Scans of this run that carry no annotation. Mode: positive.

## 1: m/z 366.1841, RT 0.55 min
```
181.097 ... 999;
122.095 ... 892;
105.069 ... 682;
245.095 ... 420;
125.070 ... 96;
182.099 ... 92;
123.098 ... 71;
251.149 ... 40
```

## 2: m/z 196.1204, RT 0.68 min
```
120.081 ... 999;
172.068 ... 322;
103.052 ... 253;
84.077 ... 195;
147.109 ... 190;
121.086 ... 139;
169.131 ... 109;
98.059 ... 83;
112.086 ... 69;
154.078 ... 69;
163.067 ... 69;
81.056 ... 66;
177.103 ... 66;
147.030 ... 63
```

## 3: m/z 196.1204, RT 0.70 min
```
120.080 ... 999;
172.068 ... 414;
84.078 ... 146;
103.055 ... 110;
154.075 ... 106;
121.084 ... 93;
169.128 ... 88;
170.063 ... 84;
147.110 ... 79;
181.081 ... 75;
110.072 ... 73;
129.101 ... 68;
163.045 ... 56;
153.959 ... 50
```

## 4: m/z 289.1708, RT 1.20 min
```
84.080 ... 999;
136.075 ... 963;
129.101 ... 636;
279.135 ... 359;
281.194 ... 327;
120.078 ... 310;
91.053 ... 250;
188.070 ... 242;
84.043 ... 238;
110.072 ... 231;
155.117 ... 216;
182.080 ... 212;
205.100 ... 170;
181.139 ... 168
```

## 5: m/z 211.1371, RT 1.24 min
```
120.080 ... 999;
166.087 ... 220;
86.095 ... 202;
121.084 ... 124;
157.109 ... 120;
112.084 ... 114;
81.032 ... 89;
141.107 ... 69;
98.064 ... 59;
115.100 ... 58;
183.147 ... 55;
129.099 ... 53;
169.131 ... 52;
158.095 ... 50
```

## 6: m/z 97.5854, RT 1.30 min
```
97.585 ... 999;
80.049 ... 140
```

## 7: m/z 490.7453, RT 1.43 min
```
360.687 ... 999;
361.188 ... 421;
116.069 ... 153;
110.070 ... 151;
361.690 ... 103;
129.101 ... 100;
84.079 ... 40
```

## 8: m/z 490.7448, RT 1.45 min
```
360.687 ... 999;
361.189 ... 416;
116.070 ... 141;
110.070 ... 112;
361.690 ... 94;
129.102 ... 84;
244.129 ... 45
```

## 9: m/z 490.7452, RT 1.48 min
```
360.687 ... 999;
361.189 ... 374;
116.069 ... 152;
110.070 ... 101;
361.690 ... 90;
129.101 ... 88;
84.044 ... 40
```

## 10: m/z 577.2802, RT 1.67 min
```
577.279 ... 999;
575.281 ... 721;
302.151 ... 452;
318.166 ... 433;
428.213 ... 396;
331.161 ... 378;
245.129 ... 297;
276.136 ... 286;
217.131 ... 254;
280.097 ... 179;
318.666 ... 155;
212.139 ... 145;
129.101 ... 143;
120.079 ... 139
```

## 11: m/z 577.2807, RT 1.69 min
```
577.280 ... 999;
575.283 ... 746;
302.148 ... 529;
276.138 ... 404;
120.080 ... 398;
245.128 ... 371;
331.162 ... 370;
428.211 ... 362;
217.133 ... 258;
318.165 ... 221;
129.101 ... 220;
212.137 ... 156;
188.072 ... 119;
303.150 ... 102
```

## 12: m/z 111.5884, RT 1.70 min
```
88.945 ... 999;
82.063 ... 856
```

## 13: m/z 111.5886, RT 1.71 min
```
111.588 ... 999;
99.530 ... 66;
96.009 ... 52;
80.043 ... 44
```

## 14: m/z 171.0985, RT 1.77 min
```
171.098 ... 999;
150.013 ... 110;
84.041 ... 70;
87.955 ... 67;
109.987 ... 64;
135.030 ... 64;
140.103 ... 61;
143.117 ... 58;
147.087 ... 43
```

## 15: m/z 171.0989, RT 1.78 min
```
171.100 ... 999;
84.960 ... 141;
144.953 ... 116;
150.012 ... 116;
149.106 ... 80;
165.048 ... 80;
147.098 ... 77;
107.097 ... 72;
108.052 ... 72;
117.057 ... 66;
153.088 ... 61;
152.063 ... 58;
88.945 ... 53;
142.987 ... 50
```

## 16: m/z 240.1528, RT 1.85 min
```
86.094 ... 999;
110.071 ... 937;
145.084 ... 542;
156.075 ... 244;
112.090 ... 225;
120.078 ... 217;
116.070 ... 205;
223.152 ... 197;
197.128 ... 186;
225.126 ... 182;
144.079 ... 178;
153.040 ... 178;
166.048 ... 151;
84.083 ... 143
```

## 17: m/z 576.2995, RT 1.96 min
```
314.171 ... 999;
576.297 ... 408;
419.720 ... 313;
110.070 ... 293;
217.119 ... 290;
266.125 ... 263;
155.092 ... 204;
235.119 ... 200;
315.170 ... 191;
331.161 ... 170;
468.245 ... 149;
245.130 ... 143;
428.214 ... 139;
363.176 ... 138
```

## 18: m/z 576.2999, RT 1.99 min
```
314.171 ... 999;
576.298 ... 450;
217.118 ... 414;
419.720 ... 352;
110.070 ... 347;
266.124 ... 314;
155.093 ... 273;
235.119 ... 195;
420.221 ... 166;
315.174 ... 140;
468.247 ... 140;
363.179 ... 137;
249.098 ... 118;
428.215 ... 110
```

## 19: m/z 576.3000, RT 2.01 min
```
314.171 ... 999;
576.298 ... 414;
217.118 ... 356;
110.070 ... 330;
419.719 ... 316;
266.124 ... 276;
155.092 ... 252;
235.118 ... 198;
315.173 ... 160;
363.178 ... 155;
468.247 ... 137;
420.220 ... 134;
428.213 ... 93;
249.097 ... 78
```

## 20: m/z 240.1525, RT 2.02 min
```
110.070 ... 999;
86.095 ... 862;
235.122 ... 218;
84.042 ... 207;
166.057 ... 198;
197.130 ... 161;
178.126 ... 156;
156.075 ... 151;
229.156 ... 134;
225.120 ... 129;
95.055 ... 128;
217.149 ... 114;
199.181 ... 101;
138.065 ... 87
```

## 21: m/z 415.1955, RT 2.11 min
```
136.075 ... 999;
227.113 ... 251;
244.140 ... 130;
407.203 ... 124;
239.103 ... 118;
119.047 ... 88;
273.145 ... 75;
91.052 ... 70;
213.122 ... 64;
137.076 ... 58;
185.091 ... 57;
209.103 ... 49;
84.080 ... 48;
296.158 ... 48
```

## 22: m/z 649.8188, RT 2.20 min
```
314.171 ... 999;
649.818 ... 760;
217.118 ... 348;
493.237 ... 252;
221.103 ... 189;
285.101 ... 174;
541.764 ... 165;
315.174 ... 158;
413.159 ... 141;
235.118 ... 137;
493.739 ... 108;
363.178 ... 102;
349.161 ... 101;
110.070 ... 80
```

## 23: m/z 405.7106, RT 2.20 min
```
136.075 ... 999;
244.129 ... 370;
129.101 ... 179;
91.053 ... 131;
181.097 ... 129;
147.043 ... 123;
119.048 ... 122;
147.076 ... 111;
84.079 ... 85;
137.079 ... 81;
391.198 ... 70;
120.079 ... 63;
245.131 ... 59;
130.050 ... 54
```

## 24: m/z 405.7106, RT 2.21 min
```
136.075 ... 999;
244.129 ... 442;
181.097 ... 135;
129.102 ... 120;
147.076 ... 116;
147.043 ... 112;
137.078 ... 83;
391.197 ... 80;
91.053 ... 78;
119.048 ... 76;
245.131 ... 63;
292.130 ... 58;
130.049 ... 57;
84.080 ... 53
```

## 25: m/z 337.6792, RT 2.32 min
```
244.129 ... 999;
143.117 ... 748;
147.075 ... 212;
233.128 ... 204;
171.112 ... 171;
130.049 ... 169;
261.123 ... 157;
136.075 ... 121;
227.102 ... 120;
245.132 ... 101;
84.044 ... 69;
268.165 ... 55;
144.120 ... 48
```

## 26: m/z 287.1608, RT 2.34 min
```
116.070 ... 999;
214.130 ... 621;
142.096 ... 322;
186.135 ... 213;
127.085 ... 157;
112.086 ... 154;
169.109 ... 130;
120.080 ... 121;
155.082 ... 86;
197.105 ... 59;
117.072 ... 52;
113.071 ... 52;
98.059 ... 45;
215.128 ... 45
```

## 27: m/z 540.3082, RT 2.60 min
```
215.139 ... 999;
200.139 ... 758;
86.096 ... 210;
228.134 ... 175;
155.117 ... 132;
183.148 ... 130;
216.143 ... 128;
211.145 ... 91;
417.740 ... 90;
201.142 ... 88;
183.111 ... 85;
141.101 ... 80;
316.187 ... 76;
308.197 ... 72
```

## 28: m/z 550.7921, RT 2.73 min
```
230.113 ... 999;
136.075 ... 253;
365.218 ... 205;
235.144 ... 163;
155.081 ... 148;
217.133 ... 137;
337.223 ... 123;
231.117 ... 110;
213.087 ... 103;
245.128 ... 87;
183.149 ... 86;
263.139 ... 85;
366.221 ... 51;
133.060 ... 47
```

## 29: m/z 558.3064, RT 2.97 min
```
236.139 ... 999;
151.050 ... 454;
264.134 ... 427;
215.140 ... 341;
219.112 ... 248;
163.049 ... 157;
237.131 ... 151;
152.034 ... 136;
183.149 ... 126;
229.155 ... 112;
329.151 ... 112;
211.143 ... 93;
86.095 ... 90;
216.144 ... 83
```

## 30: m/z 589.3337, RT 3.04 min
```
326.206 ... 999;
236.139 ... 516;
184.075 ... 442;
151.050 ... 414;
229.153 ... 406;
219.113 ... 306;
264.133 ... 290;
163.051 ... 204;
327.209 ... 152;
152.034 ... 141;
347.139 ... 98;
185.080 ... 90;
86.095 ... 77;
245.114 ... 70
```

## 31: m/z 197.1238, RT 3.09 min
```
197.126 ... 999;
149.107 ... 697;
123.091 ... 497;
135.090 ... 128;
150.110 ... 119;
169.136 ... 92;
98.061 ... 65;
154.073 ... 62;
110.079 ... 55;
124.116 ... 48;
136.096 ... 47;
138.066 ... 47;
152.066 ... 47;
184.044 ... 47
```

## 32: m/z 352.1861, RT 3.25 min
```
235.107 ... 999;
352.186 ... 584;
179.117 ... 547;
123.054 ... 190;
236.111 ... 141;
180.123 ... 94;
194.116 ... 78;
165.065 ... 51;
307.202 ... 50;
84.045 ... 43;
96.084 ... 40
```

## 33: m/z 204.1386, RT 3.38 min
```
188.071 ... 999;
204.137 ... 464;
105.069 ... 360;
146.058 ... 265;
118.067 ... 227;
162.131 ... 194;
131.014 ... 175;
168.049 ... 156;
155.079 ... 142;
137.063 ... 123;
144.078 ... 123;
188.034 ... 114;
183.129 ... 104;
160.076 ... 95
```

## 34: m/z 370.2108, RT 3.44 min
```
273.134 ... 999;
229.155 ... 621;
301.126 ... 586;
206.054 ... 413;
178.060 ... 367;
183.149 ... 194;
274.137 ... 179;
86.097 ... 161;
302.131 ... 139;
160.051 ... 124;
211.143 ... 96;
230.160 ... 56;
188.041 ... 43;
186.097 ... 41
```

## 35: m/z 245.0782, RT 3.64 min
```
245.079 ... 999;
120.081 ... 190;
154.070 ... 46;
240.983 ... 43;
137.948 ... 41;
174.042 ... 40;
130.072 ... 39;
84.959 ... 36;
243.110 ... 33;
198.130 ... 29;
189.171 ... 28;
227.973 ... 28;
226.143 ... 27;
98.056 ... 25
```

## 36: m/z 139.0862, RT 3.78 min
```
139.083 ... 999;
121.074 ... 569;
109.075 ... 447;
122.077 ... 112
```

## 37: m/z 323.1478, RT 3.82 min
```
323.145 ... 999;
86.095 ... 212;
244.129 ... 102;
307.193 ... 102;
98.982 ... 100;
240.059 ... 100;
251.129 ... 89;
195.822 ... 87;
84.959 ... 81;
123.089 ... 81;
91.056 ... 79;
161.997 ... 71;
261.005 ... 71;
263.018 ... 68
```

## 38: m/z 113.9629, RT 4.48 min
```
99.006 ... 999;
113.963 ... 816;
108.956 ... 529;
108.010 ... 361;
90.999 ... 326;
100.004 ... 321;
90.947 ... 292;
109.011 ... 139;
74.937 ... 74;
100.943 ... 64
```

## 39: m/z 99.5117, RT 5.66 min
```
97.009 ... 999;
97.098 ... 136;
79.020 ... 89;
88.022 ... 70
```

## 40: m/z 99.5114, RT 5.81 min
```
97.010 ... 999;
88.003 ... 230;
98.005 ... 182
```

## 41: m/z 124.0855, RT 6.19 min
```
124.084 ... 999;
107.077 ... 112;
79.052 ... 78;
99.949 ... 58;
106.068 ... 58
```

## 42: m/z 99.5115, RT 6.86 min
```
97.009 ... 999;
88.005 ... 290;
88.022 ... 101;
79.000 ... 94
```

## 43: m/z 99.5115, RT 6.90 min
```
97.008 ... 999;
98.005 ... 300;
87.982 ... 119;
94.943 ... 85;
88.002 ... 82
```

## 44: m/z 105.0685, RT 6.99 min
```
105.068 ... 999;
79.054 ... 106
```

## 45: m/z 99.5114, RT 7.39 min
```
97.007 ... 999;
74.933 ... 117;
98.006 ... 108;
89.004 ... 82;
83.998 ... 76;
88.000 ... 70
```

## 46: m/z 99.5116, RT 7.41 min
```
97.009 ... 999;
88.003 ... 295;
83.993 ... 238;
78.998 ... 170;
92.951 ... 131
```

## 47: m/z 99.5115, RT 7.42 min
```
97.009 ... 999;
88.004 ... 229;
99.511 ... 72;
89.365 ... 63
```

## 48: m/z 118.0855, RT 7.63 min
```
118.084 ... 999;
112.952 ... 106;
94.940 ... 47;
76.931 ... 43
```

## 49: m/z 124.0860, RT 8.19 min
```
124.085 ... 999;
83.056 ... 18;
84.040 ... 17;
106.069 ... 16;
116.963 ... 12
```

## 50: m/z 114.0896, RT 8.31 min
```
114.089 ... 999;
99.006 ... 457;
74.938 ... 244;
85.942 ... 140;
94.994 ... 104;
92.949 ... 86
```

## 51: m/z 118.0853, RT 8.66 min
```
118.085 ... 999;
94.945 ... 97
```

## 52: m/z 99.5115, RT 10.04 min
```
97.009 ... 999;
88.004 ... 496;
98.006 ... 100;
88.997 ... 47;
87.001 ... 42
```

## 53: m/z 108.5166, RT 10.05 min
```
87.004 ... 999;
96.008 ... 819;
97.009 ... 212;
86.006 ... 168;
106.013 ... 138;
98.012 ... 73;
105.011 ... 61;
95.010 ... 59;
88.004 ... 44
```

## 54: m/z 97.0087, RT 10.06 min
```
87.003 ... 999;
89.962 ... 145;
95.005 ... 104
```

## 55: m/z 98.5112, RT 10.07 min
```
96.008 ... 999;
87.003 ... 873;
97.007 ... 117;
95.011 ... 109;
88.003 ... 108;
90.947 ... 80;
87.077 ... 47
```

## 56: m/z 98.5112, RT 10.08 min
```
87.003 ... 999;
96.008 ... 881;
97.007 ... 136;
95.011 ... 95;
86.006 ... 79
```

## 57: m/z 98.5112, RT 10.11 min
```
96.009 ... 999;
87.003 ... 774;
97.008 ... 65;
95.009 ... 62;
86.006 ... 47
```

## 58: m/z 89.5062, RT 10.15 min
```
87.003 ... 999;
86.007 ... 69;
77.997 ... 40
```

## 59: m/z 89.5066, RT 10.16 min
```
87.003 ... 999;
86.005 ... 72;
77.999 ... 56
```

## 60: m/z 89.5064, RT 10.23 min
```
87.003 ... 999;
77.998 ... 80;
86.007 ... 65
```

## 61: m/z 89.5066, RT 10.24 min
```
87.003 ... 999;
77.998 ... 65;
86.006 ... 51
```

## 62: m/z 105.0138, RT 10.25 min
```
97.007 ... 999;
97.951 ... 866;
88.929 ... 666;
93.957 ... 644;
88.004 ... 621;
79.054 ... 577;
103.051 ... 577;
90.946 ... 511
```

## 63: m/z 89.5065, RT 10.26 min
```
87.003 ... 999;
77.998 ... 58;
86.005 ... 53
```

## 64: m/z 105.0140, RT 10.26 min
```
103.051 ... 999;
86.005 ... 476;
87.002 ... 460;
79.053 ... 333;
90.944 ... 333;
96.007 ... 301;
90.018 ... 190
```

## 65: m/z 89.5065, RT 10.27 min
```
87.003 ... 999
```

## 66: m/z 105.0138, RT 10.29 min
```
103.053 ... 999;
99.004 ... 413;
88.005 ... 250;
103.017 ... 224;
100.941 ... 198;
86.057 ... 172;
77.039 ... 164;
79.054 ... 146;
97.009 ... 95
```

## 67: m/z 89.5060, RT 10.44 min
```
87.002 ... 999;
77.998 ... 100
```

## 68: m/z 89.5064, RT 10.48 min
```
87.003 ... 999;
86.004 ... 159;
87.502 ... 50;
77.999 ... 44
```

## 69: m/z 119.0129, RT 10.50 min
```
94.009 ... 999;
76.934 ... 942;
94.944 ... 799;
102.944 ... 742;
119.012 ... 742;
89.939 ... 571;
90.943 ... 428;
91.050 ... 343
```

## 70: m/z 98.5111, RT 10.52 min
```
96.009 ... 999;
87.003 ... 855;
77.996 ... 79;
97.007 ... 53;
92.946 ... 49;
95.011 ... 45
```

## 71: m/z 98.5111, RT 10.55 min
```
87.004 ... 999;
96.008 ... 800;
78.000 ... 138;
96.042 ... 99;
86.002 ... 58;
90.947 ... 50
```

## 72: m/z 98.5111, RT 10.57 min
```
87.003 ... 999;
96.007 ... 490;
88.006 ... 108;
95.988 ... 68;
89.938 ... 49;
90.949 ... 49
```

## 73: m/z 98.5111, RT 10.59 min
```
87.003 ... 999;
96.008 ... 693;
94.999 ... 87;
90.947 ... 77;
95.132 ... 44
```

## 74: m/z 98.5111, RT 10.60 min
```
87.004 ... 999;
96.007 ... 862;
86.006 ... 501;
97.006 ... 102;
90.944 ... 78;
91.947 ... 67
```

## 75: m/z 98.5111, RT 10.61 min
```
96.009 ... 999;
87.002 ... 788;
87.021 ... 115;
95.006 ... 92;
76.998 ... 87;
77.996 ... 84;
78.999 ... 66;
90.948 ... 40
```

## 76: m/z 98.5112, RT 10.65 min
```
87.003 ... 999;
96.007 ... 477;
77.998 ... 106;
88.002 ... 96;
90.946 ... 74;
95.010 ... 70
```

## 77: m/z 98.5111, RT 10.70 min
```
96.009 ... 999;
87.004 ... 545;
98.512 ... 399;
95.012 ... 174
```

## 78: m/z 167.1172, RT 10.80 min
```
84.959 ... 999;
167.115 ... 826;
162.005 ... 407;
143.997 ... 266;
124.087 ... 197;
139.120 ... 185;
142.969 ... 149;
152.070 ... 141;
135.095 ... 121;
110.976 ... 113;
96.038 ... 105;
125.068 ... 105;
97.039 ... 101;
142.953 ... 101
```

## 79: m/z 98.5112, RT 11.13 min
```
87.002 ... 999;
96.009 ... 595;
95.012 ... 129;
95.969 ... 122;
97.003 ... 111
```

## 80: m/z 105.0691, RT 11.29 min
```
105.068 ... 999;
103.054 ... 144;
79.055 ... 68;
79.042 ... 53
```

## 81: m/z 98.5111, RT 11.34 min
```
87.003 ... 999;
96.009 ... 675;
86.008 ... 134;
77.996 ... 112;
88.950 ... 93;
90.948 ... 86
```

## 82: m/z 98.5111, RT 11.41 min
```
87.003 ... 999;
96.011 ... 364;
95.010 ... 289;
77.999 ... 96;
87.027 ... 83
```

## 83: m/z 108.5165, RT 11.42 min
```
96.007 ... 999;
87.004 ... 426;
86.006 ... 257;
77.996 ... 165;
95.011 ... 160;
89.938 ... 115
```

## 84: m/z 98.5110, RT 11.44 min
```
96.009 ... 999;
87.003 ... 429;
87.095 ... 161;
95.007 ... 54
```

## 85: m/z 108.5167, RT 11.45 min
```
87.003 ... 999;
96.009 ... 827;
88.004 ... 149;
86.003 ... 94;
77.042 ... 82;
106.014 ... 78;
105.013 ... 54;
99.010 ... 45;
95.010 ... 42
```

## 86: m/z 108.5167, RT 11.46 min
```
96.008 ... 999;
87.004 ... 879;
86.007 ... 127;
97.009 ... 127;
90.012 ... 87;
95.012 ... 80;
105.013 ... 68;
82.065 ... 63;
104.007 ... 56
```

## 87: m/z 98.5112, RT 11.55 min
```
96.009 ... 999;
87.003 ... 760;
85.982 ... 164;
97.008 ... 80
```

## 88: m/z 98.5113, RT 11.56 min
```
87.002 ... 999;
96.009 ... 439;
77.998 ... 210;
86.008 ... 176;
97.007 ... 93
```

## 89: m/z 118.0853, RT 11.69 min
```
118.084 ... 999;
76.929 ... 125;
94.949 ... 70;
93.953 ... 42;
95.954 ... 30
```

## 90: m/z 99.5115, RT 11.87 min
```
97.008 ... 999;
89.004 ... 170;
88.006 ... 143;
99.515 ... 107
```

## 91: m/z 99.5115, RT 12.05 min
```
97.008 ... 999;
88.004 ... 298;
88.041 ... 136;
89.008 ... 113;
92.006 ... 101;
87.003 ... 87;
91.946 ... 64
```

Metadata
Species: Enterococcus faecium
MS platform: maXis 4G
Sample: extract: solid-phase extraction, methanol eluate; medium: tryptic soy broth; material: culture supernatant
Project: AMG Bloom Attack
Repository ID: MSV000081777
